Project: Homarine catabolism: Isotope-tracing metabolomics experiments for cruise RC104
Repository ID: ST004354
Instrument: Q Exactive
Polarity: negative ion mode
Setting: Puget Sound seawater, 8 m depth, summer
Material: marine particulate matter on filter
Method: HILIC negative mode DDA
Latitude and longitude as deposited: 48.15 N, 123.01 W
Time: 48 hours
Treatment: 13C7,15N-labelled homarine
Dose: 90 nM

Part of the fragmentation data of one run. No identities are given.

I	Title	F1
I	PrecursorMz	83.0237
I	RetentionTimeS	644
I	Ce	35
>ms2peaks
66.921:0.005
66.958:0.006
72.898:0.007
83.024:1.000

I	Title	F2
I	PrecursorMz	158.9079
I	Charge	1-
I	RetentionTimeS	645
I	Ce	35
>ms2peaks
61.987:1.000
63.991:0.089
65.013:0.094
80.916:0.453
84.116:0.069
88.102:0.079
99.044:0.093
101.881:0.060
118.050:0.077
119.060:0.095
134.035:0.102
143.034:0.221

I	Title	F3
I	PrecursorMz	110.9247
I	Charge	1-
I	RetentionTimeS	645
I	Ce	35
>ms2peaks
52.984:0.009
62.027:0.007
110.925:1.000

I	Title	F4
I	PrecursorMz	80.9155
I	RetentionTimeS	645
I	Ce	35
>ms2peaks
80.916:1.000
80.964:0.010
81.045:0.005

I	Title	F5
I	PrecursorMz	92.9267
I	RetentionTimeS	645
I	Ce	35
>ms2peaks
56.026:0.014
65.013:0.054
65.997:0.031
73.010:0.015
88.086:0.013
92.927:1.000

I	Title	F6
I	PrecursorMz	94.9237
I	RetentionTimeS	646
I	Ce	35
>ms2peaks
76.969:1.000
94.924:0.183

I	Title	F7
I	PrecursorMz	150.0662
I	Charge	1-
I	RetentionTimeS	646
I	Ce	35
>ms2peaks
63.061:0.256
65.013:0.409
67.029:1.000
79.029:0.279
81.045:0.641
92.927:0.693
92.959:0.609
104.076:0.303
108.056:0.851
109.040:0.752
122.893:0.404
123.019:0.451
123.056:0.335
136.016:0.558
139.022:0.367
150.066:0.841

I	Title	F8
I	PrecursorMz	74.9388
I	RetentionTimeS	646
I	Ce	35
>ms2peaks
51.126:0.143
59.966:0.211
69.979:0.138
72.992:0.447
74.939:1.000

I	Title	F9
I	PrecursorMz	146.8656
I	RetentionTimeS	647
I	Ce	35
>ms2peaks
66.989:0.006
74.939:0.011
105.044:0.009
146.866:1.000

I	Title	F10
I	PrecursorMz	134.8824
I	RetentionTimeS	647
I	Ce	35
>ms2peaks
59.013:0.011
72.992:0.010
75.008:0.129
89.023:0.008
99.925:0.011
134.883:1.000

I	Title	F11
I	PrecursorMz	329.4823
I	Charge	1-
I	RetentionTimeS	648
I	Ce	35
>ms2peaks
56.950:0.209
70.945:1.000
72.900:0.244
72.942:0.653
87.971:0.390
88.049:0.229
113.944:0.213
123.948:0.299
125.946:0.307
136.977:0.241
141.171:0.262
142.972:0.437
152.178:0.247
158.987:0.362
193.978:0.240
221.155:0.262

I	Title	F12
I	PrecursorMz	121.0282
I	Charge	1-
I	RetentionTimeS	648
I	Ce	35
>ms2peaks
57.040:0.242
76.038:0.445
106.890:0.250
121.028:1.000

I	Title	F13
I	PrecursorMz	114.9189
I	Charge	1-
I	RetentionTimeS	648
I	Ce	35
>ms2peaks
62.077:0.010
65.918:0.009
71.013:0.011
71.049:0.011
82.043:0.010
86.994:0.011
114.919:1.000

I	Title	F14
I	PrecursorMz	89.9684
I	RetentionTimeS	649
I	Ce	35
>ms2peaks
67.086:0.927
69.907:0.882
69.992:1.000

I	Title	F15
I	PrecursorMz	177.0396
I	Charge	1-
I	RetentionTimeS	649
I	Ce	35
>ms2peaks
57.033:0.037
70.945:0.186
78.918:0.077
78.958:0.034
80.916:0.108
87.007:1.000
129.018:0.074
177.040:0.049

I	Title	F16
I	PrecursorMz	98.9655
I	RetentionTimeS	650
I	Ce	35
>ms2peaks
51.987:0.662
56.332:0.646
70.832:0.769
74.075:0.908
77.453:1.000
87.242:0.689

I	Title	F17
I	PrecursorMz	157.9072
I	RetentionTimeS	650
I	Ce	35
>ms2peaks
61.987:1.000
157.907:0.713

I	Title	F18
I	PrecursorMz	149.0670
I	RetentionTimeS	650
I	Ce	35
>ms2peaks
59.013:1.000
64.085:0.268
89.868:0.231
101.023:0.205
123.159:0.244
123.889:0.246
149.067:0.781

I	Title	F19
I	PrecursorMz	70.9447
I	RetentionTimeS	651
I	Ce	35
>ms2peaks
51.925:0.119
52.074:0.094
54.770:0.090
56.940:0.097
64.902:0.113
67.632:0.114
67.699:0.105
70.945:1.000

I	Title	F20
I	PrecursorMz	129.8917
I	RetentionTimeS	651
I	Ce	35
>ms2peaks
65.013:0.007
129.892:1.000

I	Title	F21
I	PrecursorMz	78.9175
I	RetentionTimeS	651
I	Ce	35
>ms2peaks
78.918:1.000

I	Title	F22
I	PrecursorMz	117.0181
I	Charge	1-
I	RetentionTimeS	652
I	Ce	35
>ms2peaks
73.028:1.000
90.009:0.043
99.008:0.076
117.018:0.182

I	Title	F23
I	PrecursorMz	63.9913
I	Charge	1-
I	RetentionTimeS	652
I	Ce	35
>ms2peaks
63.991:1.000

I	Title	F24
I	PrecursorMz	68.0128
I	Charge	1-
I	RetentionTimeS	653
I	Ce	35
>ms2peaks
50.002:0.306
61.480:0.037
63.779:0.040
68.013:1.000

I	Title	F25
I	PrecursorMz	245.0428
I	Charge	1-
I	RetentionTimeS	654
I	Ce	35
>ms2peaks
78.958:0.581
96.968:0.045
152.995:0.887
171.006:0.374
245.043:1.000

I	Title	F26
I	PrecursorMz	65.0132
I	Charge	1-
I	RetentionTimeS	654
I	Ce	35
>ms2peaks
50.520:0.013
51.646:0.014
65.013:1.000

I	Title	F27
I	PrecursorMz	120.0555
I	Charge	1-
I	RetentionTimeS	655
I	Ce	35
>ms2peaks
51.957:0.057
57.056:0.056
61.987:0.157
65.013:0.084
67.957:0.050
70.094:0.058
79.029:0.071
120.056:1.000

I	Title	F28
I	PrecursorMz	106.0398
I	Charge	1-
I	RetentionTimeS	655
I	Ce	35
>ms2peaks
59.995:0.009
64.018:0.098
65.013:0.168
79.029:0.006
106.040:1.000

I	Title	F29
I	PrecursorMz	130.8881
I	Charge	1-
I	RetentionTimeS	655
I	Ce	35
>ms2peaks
87.044:0.005
130.888:1.000

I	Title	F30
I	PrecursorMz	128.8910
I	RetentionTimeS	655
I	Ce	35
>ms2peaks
128.891:1.000

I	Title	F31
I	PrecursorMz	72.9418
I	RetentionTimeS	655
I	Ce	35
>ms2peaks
62.227:0.090
64.897:0.073
66.857:0.081
67.527:0.085
67.588:0.085
70.397:0.106
70.413:0.090
72.942:1.000

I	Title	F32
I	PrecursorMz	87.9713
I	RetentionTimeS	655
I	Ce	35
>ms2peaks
51.978:0.467
70.945:1.000
80.892:0.433

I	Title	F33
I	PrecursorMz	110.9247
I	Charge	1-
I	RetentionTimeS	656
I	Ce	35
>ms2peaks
64.078:0.007
76.961:0.008
80.052:0.008
103.912:0.008
110.925:1.000

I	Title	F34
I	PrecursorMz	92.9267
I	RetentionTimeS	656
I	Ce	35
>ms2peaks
65.013:0.053
65.997:0.019
92.927:1.000

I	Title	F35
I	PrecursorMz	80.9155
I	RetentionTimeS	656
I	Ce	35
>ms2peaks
80.916:1.000
80.964:0.014
81.045:0.006

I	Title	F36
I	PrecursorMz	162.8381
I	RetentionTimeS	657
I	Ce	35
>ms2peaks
82.040:0.006
121.051:0.015
136.050:0.006
162.838:1.000

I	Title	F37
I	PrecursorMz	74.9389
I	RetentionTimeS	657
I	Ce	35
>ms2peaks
53.755:0.086
54.259:0.099
56.500:0.088
58.825:0.096
59.681:0.111
62.847:0.099
64.509:0.085
64.527:0.087
65.433:0.105
67.227:0.113
67.243:0.105
70.141:0.088
74.939:1.000

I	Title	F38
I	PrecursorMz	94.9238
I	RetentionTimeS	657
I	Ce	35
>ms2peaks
76.969:1.000
94.924:0.296

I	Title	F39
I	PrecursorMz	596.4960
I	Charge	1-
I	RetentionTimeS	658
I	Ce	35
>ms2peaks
66.973:0.550
87.971:0.612
140.975:1.000
307.323:0.505
523.620:0.539
568.051:0.542

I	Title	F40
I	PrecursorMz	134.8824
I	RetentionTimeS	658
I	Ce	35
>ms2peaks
59.013:0.010
72.992:0.010
75.008:0.086
89.023:0.009
99.925:0.007
134.883:1.000

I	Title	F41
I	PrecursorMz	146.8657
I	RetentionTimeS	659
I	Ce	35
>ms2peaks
74.939:0.011
105.044:0.006
146.866:1.000

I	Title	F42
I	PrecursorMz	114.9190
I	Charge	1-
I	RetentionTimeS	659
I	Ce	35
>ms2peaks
71.013:0.032
71.049:0.013
80.109:0.010
114.919:1.000

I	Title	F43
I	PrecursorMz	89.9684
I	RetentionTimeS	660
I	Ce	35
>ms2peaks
69.990:0.615
70.099:0.518
72.942:1.000
73.011:0.464

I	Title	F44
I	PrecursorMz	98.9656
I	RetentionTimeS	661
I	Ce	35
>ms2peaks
51.721:0.818
51.882:0.659
54.965:0.816
56.549:0.749
60.093:1.000
63.426:0.683
67.163:0.737
70.338:0.959
73.002:0.818

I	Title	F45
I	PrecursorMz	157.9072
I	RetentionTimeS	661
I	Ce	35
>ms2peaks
61.987:1.000
157.907:0.696

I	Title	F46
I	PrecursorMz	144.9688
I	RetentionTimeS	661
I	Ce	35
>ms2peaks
66.991:0.076
72.942:1.000
74.939:0.479
83.049:0.448
101.059:0.550
118.040:0.241
131.105:0.082
135.904:0.066

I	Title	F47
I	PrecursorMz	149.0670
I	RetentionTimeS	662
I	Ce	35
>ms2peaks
55.004:0.361
59.013:0.885
70.014:0.376
70.035:0.467
79.959:0.482
91.116:0.425
149.067:1.000

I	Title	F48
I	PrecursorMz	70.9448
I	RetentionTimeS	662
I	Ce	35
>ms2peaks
53.093:0.092
53.965:0.088
54.696:0.087
55.140:0.086
58.962:0.097
60.221:0.099
60.458:0.083
67.964:0.090
70.945:1.000

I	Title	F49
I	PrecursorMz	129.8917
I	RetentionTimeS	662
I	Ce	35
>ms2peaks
65.013:0.012
129.892:1.000

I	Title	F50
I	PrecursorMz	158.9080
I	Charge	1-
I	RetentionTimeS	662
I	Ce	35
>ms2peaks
61.987:1.000
63.991:0.026
116.071:0.035
142.050:0.056

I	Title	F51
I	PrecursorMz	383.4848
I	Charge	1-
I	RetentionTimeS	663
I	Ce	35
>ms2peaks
70.945:1.000
72.942:0.652
87.971:0.770
109.089:0.382
113.940:0.413
125.945:0.624
134.046:0.833
140.975:0.638
142.972:0.891
340.034:0.434
378.716:0.409

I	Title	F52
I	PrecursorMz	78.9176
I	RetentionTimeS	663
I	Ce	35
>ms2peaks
78.918:1.000
78.958:0.006

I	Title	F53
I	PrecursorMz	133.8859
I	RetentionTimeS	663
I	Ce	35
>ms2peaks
65.013:0.006
67.993:0.005
72.911:0.005
76.074:0.005
91.029:0.006
107.024:0.012
133.886:1.000

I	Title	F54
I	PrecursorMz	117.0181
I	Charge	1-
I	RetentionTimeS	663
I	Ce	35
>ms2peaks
73.028:1.000
90.009:0.044
99.007:0.095
117.018:0.199

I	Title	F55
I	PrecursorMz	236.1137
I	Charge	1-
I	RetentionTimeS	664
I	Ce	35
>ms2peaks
59.013:0.024
71.012:0.020
72.907:0.021
72.992:0.609
73.028:0.045
86.060:0.036
88.075:0.252
100.042:0.018
116.034:0.024
118.999:0.018
132.066:0.085
147.029:0.128
157.800:0.019
158.971:0.020
177.092:0.025
218.103:0.025
236.114:1.000

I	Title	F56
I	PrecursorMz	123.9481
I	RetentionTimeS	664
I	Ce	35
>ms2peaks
53.920:0.095
70.885:0.099
70.945:1.000
81.044:0.112
82.040:0.168
99.012:0.110
109.996:0.093

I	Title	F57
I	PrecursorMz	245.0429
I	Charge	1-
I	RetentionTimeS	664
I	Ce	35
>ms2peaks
78.958:0.552
96.968:0.042
152.995:0.890
171.006:0.381
245.043:1.000

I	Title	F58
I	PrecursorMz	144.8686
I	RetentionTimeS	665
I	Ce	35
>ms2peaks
53.056:0.006
72.942:0.069
74.939:0.031
81.033:0.006
83.049:0.038
101.060:0.037
118.040:0.030
144.869:1.000

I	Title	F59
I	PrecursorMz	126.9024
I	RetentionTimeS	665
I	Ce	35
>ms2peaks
70.639:0.021
77.785:0.020
91.538:0.022
99.942:0.020
100.308:0.025
102.311:0.020
114.919:0.020
115.459:0.021
126.902:1.000

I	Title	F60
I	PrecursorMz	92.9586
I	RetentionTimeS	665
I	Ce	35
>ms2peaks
65.013:0.157
73.010:0.121
84.022:0.090
92.959:1.000
